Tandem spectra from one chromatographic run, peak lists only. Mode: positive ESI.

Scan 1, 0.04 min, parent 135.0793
93.045:100 94.053:73 135.079:55 84.032:11 95.056:4 95.060:4 83.024:4 91.054:3 56.037:2 81.045:2

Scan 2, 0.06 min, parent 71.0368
56.965:100 55.055:26 67.510:23 57.058:8 60.958:6 58.505:4 58.961:2 55.018:1 56.050:1

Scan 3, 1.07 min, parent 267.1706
250.143:100 72.081:69 74.060:58 267.174:50 120.081:38 137.060:36 166.086:29 251.147:18 179.070:17 137.046:15

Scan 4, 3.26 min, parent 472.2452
180.102:100 303.169:24 347.160:22 181.105:12 124.076:6 348.163:6 168.066:6 304.172:5 472.245:3 166.085:1

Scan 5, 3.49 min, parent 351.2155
333.205:100 303.194:61 269.190:47 287.204:43 315.195:41 126.022:40 289.216:31 334.215:30 95.086:28 257.190:26

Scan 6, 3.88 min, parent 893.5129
387.253:100 369.242:83 351.232:57 323.236:47 405.264:46 355.263:44 388.256:27 373.273:26 370.246:23 209.133:18

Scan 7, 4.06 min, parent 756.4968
315.195:100 297.184:54 269.190:48 351.186:35 353.248:25 316.199:23 389.268:17 407.279:16 251.179:15 371.258:14

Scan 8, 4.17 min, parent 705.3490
343.165:100 344.169:24 290.102:23 292.117:20 591.318:20 415.186:8 592.322:8 291.112:5 466.236:4 206.082:3

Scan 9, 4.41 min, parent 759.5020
355.263:100 373.274:47 356.266:25 374.277:12 337.257:8 245.157:7 305.216:6 213.166:6 319.246:5 145.102:5

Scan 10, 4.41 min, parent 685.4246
277.143:100 249.149:44 278.146:19 127.114:14 277.179:11 126.023:8 123.045:5 57.071:4 109.102:4 151.041:4

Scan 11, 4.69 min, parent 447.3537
133.065:100 297.133:28 271.210:14 129.093:13 413.312:11 95.087:11 429.310:11 153.042:11 253.199:10 107.087:9

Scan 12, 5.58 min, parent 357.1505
357.151:100 81.070:17 95.085:17 135.117:17 165.000:16 215.179:15 121.102:11 147.117:10 161.133:10 109.101:10

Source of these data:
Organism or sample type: Mus musculus
Acquired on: Q-Exactive
Preparation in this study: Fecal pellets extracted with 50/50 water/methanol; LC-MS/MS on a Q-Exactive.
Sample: treatment: room air control; dose: 8 weeks; latitude and longitude as deposited: 32.84 N, 117.26 W; material: feces; extract: 50/50 water/methanol; genotype: LDLR knockout; medium: high-fat diet; setting: On counter; time: collection 16; cage: 4
Study: Mouse Fecal Metabolites
Tags: Mouse, Fecal, Feces
Repository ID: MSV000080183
